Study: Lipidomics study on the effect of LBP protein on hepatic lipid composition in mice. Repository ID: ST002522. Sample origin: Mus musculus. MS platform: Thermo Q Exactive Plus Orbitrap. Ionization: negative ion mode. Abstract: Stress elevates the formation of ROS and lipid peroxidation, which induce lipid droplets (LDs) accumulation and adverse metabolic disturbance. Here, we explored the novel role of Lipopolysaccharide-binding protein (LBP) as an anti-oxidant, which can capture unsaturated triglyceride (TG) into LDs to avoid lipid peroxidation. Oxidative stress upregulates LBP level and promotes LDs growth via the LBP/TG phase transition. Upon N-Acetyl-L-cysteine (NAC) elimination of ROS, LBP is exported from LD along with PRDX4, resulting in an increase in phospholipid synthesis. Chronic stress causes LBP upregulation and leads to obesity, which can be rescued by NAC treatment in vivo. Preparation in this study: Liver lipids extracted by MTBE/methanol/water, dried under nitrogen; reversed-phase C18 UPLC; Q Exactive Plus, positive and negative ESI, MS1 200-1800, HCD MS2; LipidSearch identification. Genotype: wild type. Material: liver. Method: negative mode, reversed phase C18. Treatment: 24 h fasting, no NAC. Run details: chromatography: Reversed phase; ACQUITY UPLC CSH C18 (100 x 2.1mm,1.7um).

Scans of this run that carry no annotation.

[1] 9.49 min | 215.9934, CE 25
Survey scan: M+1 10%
215.9930:999 144.0083:22

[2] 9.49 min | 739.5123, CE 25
303.2331:999 304.2364:949 255.2327:543 739.5134:493 256.2365:315 452.2794:107 453.2825:91 259.2431:87 260.2471:69 140.0112:42

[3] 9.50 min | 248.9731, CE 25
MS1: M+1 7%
248.9730:999 249.0347:8

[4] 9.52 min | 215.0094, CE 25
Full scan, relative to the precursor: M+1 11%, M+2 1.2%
215.0093:999 215.1273:11 214.9608:7 215.0580:7 215.0480:6

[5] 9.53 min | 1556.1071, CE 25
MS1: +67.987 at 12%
303.2328:999 722.5137:459 723.5171:397 304.2362:269 436.2831:155 259.2424:61 418.2735:47

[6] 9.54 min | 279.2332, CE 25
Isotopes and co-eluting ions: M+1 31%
279.2328:999 279.1591:31 279.2035:21 279.1284:20

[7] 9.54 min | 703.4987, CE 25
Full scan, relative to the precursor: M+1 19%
268.2362:999 267.2323:744 255.2319:508 279.2325:413 277.2171:286 281.2480:279 253.2176:255 242.2188:224 256.2322:216 555.4444:185

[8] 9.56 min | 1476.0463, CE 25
303.2330:999 752.5255:335 722.5120:315 269.2495:179 436.2810:68 259.2417:54 466.2924:54 301.2303:41

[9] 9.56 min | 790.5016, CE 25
329.2485:999 281.2485:561 303.2327:284 327.2328:239 285.2586:217 722.5137:139 283.2645:119 478.2938:114 140.0109:66 283.2386:49

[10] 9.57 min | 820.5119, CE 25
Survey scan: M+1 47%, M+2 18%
303.2328:999 752.5237:532 269.2486:370 328.2357:156 331.2645:137 327.2326:136 466.2937:104 284.2732:101 283.2645:99 281.2483:81

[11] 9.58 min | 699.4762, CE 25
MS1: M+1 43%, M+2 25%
699.4847:999 301.2063:793 279.2324:496 301.2484:285 450.2607:186 211.7980:180

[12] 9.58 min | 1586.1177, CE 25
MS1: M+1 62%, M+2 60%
303.2330:999 752.5237:755 269.2491:388 466.2923:71 259.2432:57 196.0374:52 255.2348:51

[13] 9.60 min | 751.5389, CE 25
304.2366:999 751.5394:981 305.2394:779 303.2335:752 330.2517:327 306.2426:271 331.2557:229 464.3046:159 329.2485:137 465.3092:107

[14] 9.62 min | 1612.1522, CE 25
255.2328:999 818.5707:951 718.5401:925 327.2328:543 283.2690:320 508.3402:118 480.3094:57 778.5528:53

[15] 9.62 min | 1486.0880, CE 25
303.2328:999 752.5235:701 269.2488:357 466.2935:111 301.2274:66 259.2418:63 304.2360:50 448.2837:49

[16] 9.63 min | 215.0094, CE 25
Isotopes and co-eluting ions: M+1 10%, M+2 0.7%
215.0093:999 215.1277:11 214.9601:8 215.0576:6 215.0482:6

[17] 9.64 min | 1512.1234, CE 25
255.2327:999 718.5397:629 719.5434:594 256.2362:253 480.3108:48 778.5571:43 779.5573:42

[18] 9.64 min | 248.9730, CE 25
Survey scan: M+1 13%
248.9730:999 249.0353:9 248.9119:6

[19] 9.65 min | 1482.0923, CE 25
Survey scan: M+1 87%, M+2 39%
303.2330:999 748.5287:739 722.5137:292 329.2494:158 462.2997:112 436.2863:79 259.2415:75 748.6677:67 110.9454:51 132.9507:44

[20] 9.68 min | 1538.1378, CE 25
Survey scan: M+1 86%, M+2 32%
255.2329:999 744.5556:810 718.5395:721 281.2485:601 480.3091:74 778.5573:57 804.5760:46

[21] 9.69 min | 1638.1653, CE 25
281.2488:999 819.5735:685 744.5502:654 818.5716:561 745.5592:481 301.2184:450 327.2320:424 255.2336:414 283.2678:344 282.2518:271

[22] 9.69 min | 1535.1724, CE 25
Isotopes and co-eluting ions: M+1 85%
715.5766:999 281.2484:66 744.5562:65 168.0429:45 301.2238:42

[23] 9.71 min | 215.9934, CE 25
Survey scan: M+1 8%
215.9932:999 144.0079:22

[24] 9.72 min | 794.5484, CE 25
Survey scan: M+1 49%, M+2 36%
281.2484:999 744.5553:575 303.2329:550 255.2329:368 283.2638:243 480.3091:65 508.3390:47 259.2424:44 168.0420:41

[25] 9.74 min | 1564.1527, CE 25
744.5554:999 281.2485:879 255.2328:302 804.5762:61 480.3096:56

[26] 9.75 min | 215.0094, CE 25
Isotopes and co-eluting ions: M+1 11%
215.0094:999 215.1281:9 215.0585:8 214.9612:6

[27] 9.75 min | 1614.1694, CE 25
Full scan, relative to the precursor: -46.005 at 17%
794.5708:999 744.5554:955 281.2484:879 303.2328:859 283.2642:322 255.2326:286 508.3406:92 480.3092:59 804.5771:53 259.2424:52

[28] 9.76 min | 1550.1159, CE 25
790.5396:999 327.2328:789 283.2699:426 480.3092:144 283.2373:114

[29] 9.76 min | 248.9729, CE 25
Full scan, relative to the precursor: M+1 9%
248.9729:999 249.0352:12 249.1492:9

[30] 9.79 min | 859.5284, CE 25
791.5433:999 327.2328:582 283.2686:453 328.2365:449 284.2728:307 799.5834:286 304.2368:185 305.2397:162 481.3149:128 306.2426:100

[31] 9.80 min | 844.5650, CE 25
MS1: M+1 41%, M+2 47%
303.2330:999 794.5729:612 283.2640:349 301.2121:175 508.3434:85

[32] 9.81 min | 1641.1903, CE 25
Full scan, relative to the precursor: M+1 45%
303.2328:999 281.2487:988 794.5712:731 770.5689:702 771.5757:668 795.5770:637 283.2638:441 282.2516:331 304.2376:264 279.2324:209

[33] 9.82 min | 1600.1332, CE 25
327.2329:999 791.5431:766 790.5397:759 283.2693:581 328.2363:321 480.3095:178 284.2672:140 283.2365:123 140.0110:66 481.3127:61

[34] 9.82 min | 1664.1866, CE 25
303.2328:999 794.5711:719 795.5745:675 283.2642:365 304.2362:265 508.3409:90 284.2679:86 259.2439:45

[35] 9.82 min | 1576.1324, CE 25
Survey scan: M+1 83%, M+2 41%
790.5397:999 327.2328:830 283.2699:463 331.2644:165 480.3105:163 766.5398:129 283.2379:105 255.2328:64 140.0104:51 196.0374:46

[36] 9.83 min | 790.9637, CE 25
327.2328:999 283.2697:661 480.3089:173 283.2375:141 328.2365:91 140.0108:72 196.0374:64 229.1962:61 284.2682:46

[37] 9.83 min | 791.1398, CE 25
327.2329:999 283.2690:776 328.2363:775 284.2674:402 480.3095:174 481.3134:167 284.2414:146 283.2361:137 140.0109:123 196.0377:90

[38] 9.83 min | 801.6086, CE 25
741.5934:999 168.0421:97

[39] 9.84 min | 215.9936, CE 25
215.9932:999 144.0088:17 172.0027:6

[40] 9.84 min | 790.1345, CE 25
327.2328:999 283.2696:640 480.3095:176 283.2371:156 140.0106:71 229.1961:61 196.0376:58

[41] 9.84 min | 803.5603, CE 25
279.2329:999 743.5417:996 280.2360:798 255.2326:442 256.2363:234 281.2496:89 742.5416:63 481.3125:62 301.2285:60 744.5448:52

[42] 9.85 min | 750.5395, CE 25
750.5403:999 303.2331:710 329.2485:510 283.2647:321 284.2673:250 255.2316:189 304.2374:126 464.3165:88 256.2369:83 438.3019:76

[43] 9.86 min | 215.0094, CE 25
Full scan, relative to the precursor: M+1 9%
215.0093:999 215.1281:11 214.9597:7 215.0574:6 215.0484:6

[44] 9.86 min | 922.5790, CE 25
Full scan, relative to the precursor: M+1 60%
112.9846:999 327.2328:80 790.5406:58 283.2689:49

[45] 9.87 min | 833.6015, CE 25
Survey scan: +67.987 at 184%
773.5807:999 282.2518:629 281.2485:420 283.2546:354 308.2675:267 307.2640:229 309.2708:195 255.2325:135 772.5802:111 256.2360:105

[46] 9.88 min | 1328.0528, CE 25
327.2330:999 791.5438:894 790.5396:673 283.2695:577 328.2364:379 480.3098:162 284.2736:155 283.2372:124 481.3138:75 284.2411:50

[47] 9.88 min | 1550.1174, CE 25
327.2329:999 791.5427:953 790.5394:844 283.2701:555 328.2366:373 480.3081:202 283.2379:144 284.2742:130 481.3122:81 140.0112:76

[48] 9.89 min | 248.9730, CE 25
248.9730:999 249.0347:8 248.9112:7 249.1490:6

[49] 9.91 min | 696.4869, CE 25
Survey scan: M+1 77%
115.9197:999 158.9747:749 301.2334:104 100.9324:77 160.8916:43

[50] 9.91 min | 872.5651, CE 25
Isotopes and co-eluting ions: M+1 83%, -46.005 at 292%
112.9847:999 301.2123:75 872.5672:57 281.2497:49 451.4261:40

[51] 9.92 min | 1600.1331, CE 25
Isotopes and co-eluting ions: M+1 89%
790.5398:999 327.2329:780 283.2699:395 480.3098:163 283.2374:108

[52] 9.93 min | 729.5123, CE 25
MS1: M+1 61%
279.2329:999 280.2363:583 269.2488:293 270.2529:177 301.2081:74 303.2319:70 301.2425:47 467.2988:44 463.1968:42

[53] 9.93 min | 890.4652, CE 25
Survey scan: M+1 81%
830.4232:999 283.2643:988 546.2292:789 872.4461:586 196.8942:557 830.6036:450 78.9579:440 419.2575:413 301.2177:396 141.9590:347

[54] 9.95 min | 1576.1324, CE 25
790.5399:999 327.2328:763 283.2694:432 480.3102:151 283.2367:97 303.2331:75 766.5403:66 140.0109:44

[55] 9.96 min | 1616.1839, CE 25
279.2328:999 770.5707:703 771.5742:667 283.2641:311 280.2361:255 284.2678:80 508.3409:51

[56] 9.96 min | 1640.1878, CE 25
279.2329:999 303.2330:891 770.5704:736 795.5734:726 794.5707:722 283.2641:687 771.5743:676 280.2362:247 304.2362:234 284.2666:150

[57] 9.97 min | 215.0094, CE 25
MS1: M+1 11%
215.0094:999 215.1277:10 214.9610:7 215.0581:6 215.0481:5

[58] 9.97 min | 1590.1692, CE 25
279.2329:999 281.2486:845 771.5735:791 744.5546:724 745.5589:715 770.5698:694 255.2320:315 283.2641:297 280.2363:232 282.2523:215

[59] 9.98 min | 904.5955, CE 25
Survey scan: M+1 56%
279.2328:999 742.5389:800 904.5928:685 283.2643:342 480.3078:64 152.9953:44 784.5494:42

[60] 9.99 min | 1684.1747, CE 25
112.9846:999 279.2334:161 283.2647:138 899.5766:126 898.5881:122 303.2334:108 770.5749:106 771.5727:94 766.5365:60 767.5473:44

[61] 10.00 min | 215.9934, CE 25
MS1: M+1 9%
215.9932:999 144.0079:21

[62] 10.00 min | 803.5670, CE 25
279.2328:999 743.5420:827 280.2364:656 255.2327:314 256.2360:191 301.2200:61 480.3100:46 168.0423:40

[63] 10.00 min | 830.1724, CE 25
279.2328:999 770.5708:577 283.2640:307 508.3405:58

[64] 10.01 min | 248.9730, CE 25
248.9729:999 249.0345:8 248.9118:7

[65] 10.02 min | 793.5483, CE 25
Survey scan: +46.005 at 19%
793.5496:999 331.2643:534 332.2675:522 733.5596:515 269.2486:419 329.2425:370 328.2366:370 283.2683:338 255.2326:330 284.2721:288

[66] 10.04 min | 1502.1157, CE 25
281.2485:999 716.5241:739 255.2328:449 452.2806:50

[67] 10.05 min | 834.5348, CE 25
774.5826:999 283.2652:928 280.2361:758 281.2392:606 419.2576:463 747.4981:459 279.2329:430 152.9950:300 282.2419:230 284.2675:226

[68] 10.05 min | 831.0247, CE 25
279.2328:999 770.5709:431 283.2641:328 771.5740:230 280.2360:178 284.2675:58 508.3408:58

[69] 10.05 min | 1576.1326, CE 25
790.5402:999 327.2328:707 283.2703:399 480.3105:137 283.2386:114 303.2326:68 301.2344:60 140.0112:58 766.5434:49 196.0383:44

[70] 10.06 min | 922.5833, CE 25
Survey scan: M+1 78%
112.9847:999 922.5834:376 327.2327:341 790.5441:255 283.2672:180 289.3574:85 857.3121:81 224.1808:68 140.0984:67 110.9411:66

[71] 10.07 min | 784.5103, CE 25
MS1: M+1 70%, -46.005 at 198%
281.2484:999 716.5236:659 255.2326:484 301.2257:59 349.2740:53 452.2769:49

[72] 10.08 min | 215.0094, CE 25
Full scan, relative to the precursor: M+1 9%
215.0093:999 215.1276:8 215.0587:8

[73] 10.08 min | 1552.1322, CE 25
303.2328:999 766.5396:777 283.2642:395 480.3094:101 259.2430:57

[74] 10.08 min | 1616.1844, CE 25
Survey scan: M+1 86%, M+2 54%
770.5708:999 279.2329:843 283.2640:263 508.3400:60 830.5950:46

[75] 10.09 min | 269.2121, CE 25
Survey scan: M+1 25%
269.2120:999 225.2226:43

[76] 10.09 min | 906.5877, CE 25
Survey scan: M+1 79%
906.5896:999 327.2329:895 774.5466:841 283.2422:337 464.3123:199 403.2611:195 303.2315:129 846.5968:127 816.5640:106 309.2845:95

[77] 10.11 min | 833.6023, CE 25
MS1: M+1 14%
773.5798:999 280.2360:862 279.2328:675 281.2391:459 284.2673:271 283.2642:238 285.2706:173 282.2416:124 772.5770:105 771.5732:82

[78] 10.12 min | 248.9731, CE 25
248.9730:999 249.0351:9 249.1497:8 248.9115:8

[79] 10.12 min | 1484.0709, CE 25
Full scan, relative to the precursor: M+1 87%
303.2330:999 766.5400:736 281.2485:727 716.5238:513 283.2643:386 255.2325:290 480.3108:98 253.2176:61 301.2319:60 259.2436:57

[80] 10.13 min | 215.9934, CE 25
215.9931:999 144.0080:18

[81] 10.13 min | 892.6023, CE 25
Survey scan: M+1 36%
327.2332:999 832.5865:916 297.2792:640 283.2429:306 522.3582:185 301.2419:80 229.1958:52 387.0805:48 545.7951:48 519.4541:46

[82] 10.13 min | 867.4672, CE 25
867.4659:999 807.4221:673 849.4516:277 283.2643:212 303.2341:173 284.2678:140 301.2335:136 547.2303:133 196.8936:131 78.9579:112

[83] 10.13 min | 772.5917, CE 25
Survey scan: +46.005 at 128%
280.2365:999 279.2335:894 726.5890:551 281.2402:412 564.5345:407 284.2669:405 301.2244:361 283.2654:325 89.0233:156 285.2703:154

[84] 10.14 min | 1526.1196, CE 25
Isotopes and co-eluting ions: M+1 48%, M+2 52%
303.2330:999 766.5396:619 283.2640:413 767.5446:114 480.3104:106 304.2358:105 768.5406:51 259.2424:51

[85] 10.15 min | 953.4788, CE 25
529.2269:999 621.2366:261 549.1948:256 301.2361:225 308.9714:220 593.2437:185 575.2316:181 861.4598:180 499.2170:126 608.2290:108

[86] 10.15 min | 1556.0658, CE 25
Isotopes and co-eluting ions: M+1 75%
303.2327:999 766.5393:610 283.2640:438 480.3091:88 304.2352:80 259.2434:64 1556.0547:63 226.5042:50 769.5534:50 768.5469:48

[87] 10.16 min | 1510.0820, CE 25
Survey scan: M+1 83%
303.2326:999 281.2485:939 766.5381:734 742.5413:606 283.2645:439 301.2266:252 279.2325:204 480.3124:70 478.2934:66 259.2427:56

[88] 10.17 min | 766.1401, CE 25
303.2327:999 283.2641:409 480.3095:85 259.2429:64

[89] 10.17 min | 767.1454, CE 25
303.2329:999 304.2361:615 283.2641:467 284.2678:223 480.3101:79 481.3125:76 259.2434:69 140.0108:49 196.0378:42

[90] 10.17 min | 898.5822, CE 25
303.2328:999 898.5871:644 766.5421:483 283.2648:436 112.9847:132 301.2211:122 808.5463:77 480.3111:63 152.9952:61 419.2582:60

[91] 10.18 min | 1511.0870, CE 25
281.2485:999 303.2328:979 283.2639:558 767.5425:527 766.5415:505 743.5414:419 742.5385:413 304.2368:284 282.2519:281 279.2334:222

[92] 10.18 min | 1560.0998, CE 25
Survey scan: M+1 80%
303.2328:999 792.5555:679 329.2485:655 283.2642:590 766.5397:559 480.3095:136 309.2801:67 259.2428:57 140.0111:47

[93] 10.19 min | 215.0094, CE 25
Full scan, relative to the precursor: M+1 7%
215.0092:999 215.1274:11 215.0585:9 215.0484:6

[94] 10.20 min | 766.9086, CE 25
303.2326:999 283.2640:454 480.3093:82 304.2358:78 259.2427:73

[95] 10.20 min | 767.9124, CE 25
303.2327:999 304.2361:913 283.2641:480 284.2673:359 481.3121:92 480.3103:77 259.2428:73 140.0109:69 260.2462:57 196.0377:48

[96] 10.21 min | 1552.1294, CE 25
303.2327:999 766.5393:764 283.2641:368 480.3087:93 259.2427:55

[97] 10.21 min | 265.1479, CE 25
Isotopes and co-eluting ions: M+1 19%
265.1477:999 96.9590:51

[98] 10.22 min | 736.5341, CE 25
303.2328:999 736.5274:270 450.2979:162 259.2422:72 432.2866:51

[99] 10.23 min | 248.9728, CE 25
248.9730:999 249.1468:8 249.0334:8 248.9119:7

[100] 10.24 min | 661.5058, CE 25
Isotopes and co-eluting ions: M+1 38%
615.5544:999 255.2351:274 541.3767:245 98.2843:229 89.3331:194
